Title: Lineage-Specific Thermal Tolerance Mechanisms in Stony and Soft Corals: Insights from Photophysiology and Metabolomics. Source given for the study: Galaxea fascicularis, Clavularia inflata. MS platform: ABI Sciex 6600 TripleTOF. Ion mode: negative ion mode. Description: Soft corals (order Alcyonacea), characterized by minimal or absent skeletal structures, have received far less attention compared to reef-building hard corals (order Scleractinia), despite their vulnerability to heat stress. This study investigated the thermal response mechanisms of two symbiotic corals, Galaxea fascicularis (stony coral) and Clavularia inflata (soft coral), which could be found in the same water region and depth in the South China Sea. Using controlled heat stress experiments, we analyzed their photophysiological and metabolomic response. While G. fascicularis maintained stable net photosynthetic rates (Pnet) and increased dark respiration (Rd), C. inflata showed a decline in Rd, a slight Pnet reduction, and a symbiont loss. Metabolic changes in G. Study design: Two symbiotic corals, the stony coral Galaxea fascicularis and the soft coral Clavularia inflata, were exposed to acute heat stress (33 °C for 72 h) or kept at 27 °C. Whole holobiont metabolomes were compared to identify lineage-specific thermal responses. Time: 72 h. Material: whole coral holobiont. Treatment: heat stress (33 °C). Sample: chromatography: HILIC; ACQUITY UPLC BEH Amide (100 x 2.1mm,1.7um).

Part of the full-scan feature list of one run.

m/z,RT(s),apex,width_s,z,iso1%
773.519,44,2.0e6,5,-,-
525.344,44,1.7e6,5,-,-
75.809,44,1.6e6,3,-,-
195.049,44,1.5e6,5,-,-
383.163,44,1.5e6,6,-,-
110.025,44,1.4e6,3,-,-
782.540,44,1.3e6,8,-,-
144.032,44,1.3e6,9,-,-
307.265,44,6.5e6,4,-,-
117.929,44,5.9e6,14,-,-
293.249,44,4.6e6,8,-,-
1099.741,44,3.8e6,5,1,41
629.455,44,3.4e6,5,-,-
319.167,44,3.2e6,3,-,-
274.987,44,2.9e6,11,-,-
463.379,44,2.8e6,7,-,-
260.247,44,2.6e6,5,-,-
158.047,44,2.5e6,10,-,-
651.429,44,2.2e6,7,-,-
296.078,44,2.2e6,4,-,-
309.280,44,2.2e6,4,-,-
238.036,44,2.1e6,11,-,-
119.036,44,1.9e6,9,-,-
96.009,44,1.9e6,11,-,-
722.521,44,1.7e6,6,-,-
129.970,44,1.6e6,24,-,-
115.030,44,1.6e6,11,-,-
111.020,44,1.5e6,12,-,-
94.005,44,1.5e6,12,-,-
178.051,44,1.4e6,7,-,-
667.421,44,1.3e6,5,-,-
212.057,44,1.3e6,8,-,-
134.047,44,1.3e6,5,-,-
1072.717,45,4.6e6,7,-,-
297.280,45,4.4e6,10,-,-
114.934,45,2.8e6,13,-,-
105.046,45,2.2e6,12,-,-
375.217,45,2.0e6,7,-,-
182.047,45,1.9e6,13,-,-
295.264,45,1.8e6,3,-,-
168.031,45,1.4e6,9,-,-
136.999,45,1.4e6,8,-,-
224.056,45,1.3e6,5,-,-
250.036,45,1.2e6,6,-,-
289.217,45,1.2e6,4,-,-
287.165,45,1.1e6,5,-,-
510.091,45,1.1e6,4,-,-
304.811,45,9.0e5,4,-,-
257.228,46,8.2e6,4,1,27
129.056,46,5.3e6,12,-,-
209.057,46,5.0e6,5,-,-
1097.728,46,4.6e6,5,1,56
112.015,46,2.9e6,13,-,-
319.191,46,2.6e6,4,-,-
1075.742,46,2.5e6,5,-,-
1095.712,46,2.5e6,7,1,94
93.021,46,2.0e6,14,-,-
169.087,46,1.9e6,11,-,-
523.258,46,1.8e6,9,-,-
97.029,46,1.8e6,9,-,-
399.158,46,1.7e6,5,-,-
708.505,46,1.5e6,5,-,-
317.176,46,1.3e6,6,-,-
111.009,46,1.3e6,7,-,-
135.031,46,7.3e6,10,-,-
439.343,46,3.7e6,4,-,-
313.181,46,3.3e6,9,-,-
157.052,46,2.8e6,16,-,-
272.020,46,2.4e6,3,-,-
107.036,46,2.1e6,16,-,-
184.062,46,2.0e6,7,-,-
142.041,46,1.9e6,5,-,-
292.200,46,1.6e6,5,-,-
136.943,46,1.6e6,13,-,-
133.992,46,1.5e6,5,-,-
80.002,46,1.2e6,13,-,-
305.176,47,7.7e6,7,1,22
337.239,47,6.8e6,9,1,26
349.202,47,6.4e6,11,-,-
1071.712,47,5.8e6,9,-,-
267.197,47,4.7e6,5,-,-
274.003,47,3.7e6,14,-,-
1073.726,47,3.7e6,8,1,52
271.207,47,3.4e6,7,-,-
87.009,47,3.0e6,13,-,-
544.386,47,2.9e6,5,-,-
339.217,47,2.8e6,8,-,-
303.160,47,2.8e6,7,-,-
1069.699,47,2.6e6,6,1,81
389.197,47,2.4e6,8,-,-
254.067,47,2.4e6,9,-,-
265.217,47,2.0e6,4,-,-
167.036,47,1.9e6,12,-,-
133.052,47,1.8e6,11,-,-
88.004,47,1.8e6,9,-,-
137.995,47,1.6e6,17,-,-
118.927,47,1.5e6,10,-,-
170.047,47,1.4e6,9,-,-
241.160,47,1.3e6,7,-,-
99.009,47,1.1e6,7,-,-
226.072,47,9.4e5,5,-,-
183.067,47,7.7e5,5,-,-
100.999,48,6.0e6,12,-,-
108.020,48,5.5e6,13,-,-
269.212,48,5.2e6,9,-,-
289.181,48,4.8e6,14,-,-
265.181,48,4.7e6,6,-,-
1049.727,48,4.4e6,5,1,57
287.202,48,4.2e6,4,-,-
215.002,48,4.1e6,14,-,-
1047.713,48,4.1e6,4,1,52
152.986,48,3.6e6,6,-,-
185.010,48,3.2e6,9,-,-
120.020,48,2.3e6,14,-,-
143.036,48,2.2e6,12,-,-
120.057,48,2.1e6,13,-,-
136.052,48,1.8e6,9,-,-
211.134,48,1.6e6,5,-,-
377.232,48,1.4e6,5,-,-
379.285,48,1.3e6,4,-,-
96.045,48,1.2e6,8,-,-
187.025,48,1.2e6,10,-,-
348.189,48,1.1e6,4,-,-
181.052,48,1.1e6,7,-,-
345.243,48,6.8e6,5,-,-
361.202,48,5.4e6,4,-,-
829.466,48,4.9e6,5,-,-
414.229,48,4.4e6,3,-,-
371.259,48,4.4e6,5,1,27
1051.743,48,3.9e6,3,-,-
82.041,48,3.4e6,12,-,-
261.186,48,3.2e6,3,-,-
203.021,48,2.6e6,5,-,-
1025.727,48,2.4e6,4,-,-
1043.541,48,2.4e6,10,-,-
122.036,48,2.0e6,7,-,-
104.025,48,1.9e6,14,-,-
311.187,48,1.9e6,9,-,-
1017.525,48,1.6e6,8,-,-
866.518,48,1.2e6,6,-,-
86.025,48,9.9e5,4,-,-
839.498,49,8.9e6,5,-,-
239.202,49,8.1e6,3,-,-
841.514,49,7.5e6,5,1,47
838.509,49,6.3e6,3,-,-
836.496,49,5.5e6,4,1,47
1023.713,49,5.3e6,3,-,-
106.005,49,4.5e6,19,-,-
392.146,49,4.0e6,5,-,-
795.505,49,3.5e6,3,1,40
856.486,49,3.1e6,3,-,-
210.023,49,2.5e6,8,-,-
208.062,49,2.5e6,8,-,-
112.999,49,2.4e6,13,-,-
1045.697,49,2.2e6,4,-,-
189.067,49,1.3e6,3,-,-
803.451,50,9.3e6,4,1,54
445.309,50,7.7e6,4,-,-
830.469,50,6.8e6,3,1,82
812.494,50,6.7e6,3,1,52
768.479,50,5.0e6,4,-,-
805.464,50,4.9e6,4,1,57
1021.697,50,4.1e6,3,-,-
807.473,50,2.7e6,4,-,-
95.025,50,2.4e6,11,-,-
419.207,50,2.3e6,5,-,-
855.527,50,2.3e6,4,-,-
771.504,50,2.1e6,3,-,-
343.228,50,2.1e6,7,-,-
461.327,50,2.0e6,3,-,-
253.093,50,1.9e6,7,-,-
853.510,50,1.9e6,4,-,-
1043.683,50,1.8e6,5,-,-
551.252,50,1.8e6,9,-,-
375.290,50,9.7e6,5,1,26
247.170,50,7.0e6,3,-,-
373.275,50,6.5e6,4,1,30
827.496,50,6.0e6,3,1,57
769.489,50,4.9e6,3,1,50
295.301,50,4.3e6,4,-,-
273.222,50,4.2e6,3,-,-
349.238,50,2.0e6,3,-,-
1171.742,51,4.1e6,3,-,-
281.285,51,4.0e6,5,-,-
112.004,51,3.4e6,6,-,-
135.012,51,2.0e6,6,-,-
321.244,51,1.7e6,5,-,-
85.029,51,1.5e6,11,-,-
172.843,51,1.4e6,4,-,-
100.004,51,1.3e6,9,-,-
146.000,51,1.3e6,6,-,-
429.277,52,9.2e6,5,1,20
829.512,52,8.0e6,5,1,45
392.248,52,7.8e6,6,1,22
418.263,52,6.8e6,5,-,-
199.170,52,5.5e6,3,-,-
100.817,52,4.0e6,4,-,-
327.291,52,3.8e6,3,-,-
840.502,52,3.3e6,7,-,-
835.562,52,3.3e6,3,-,-
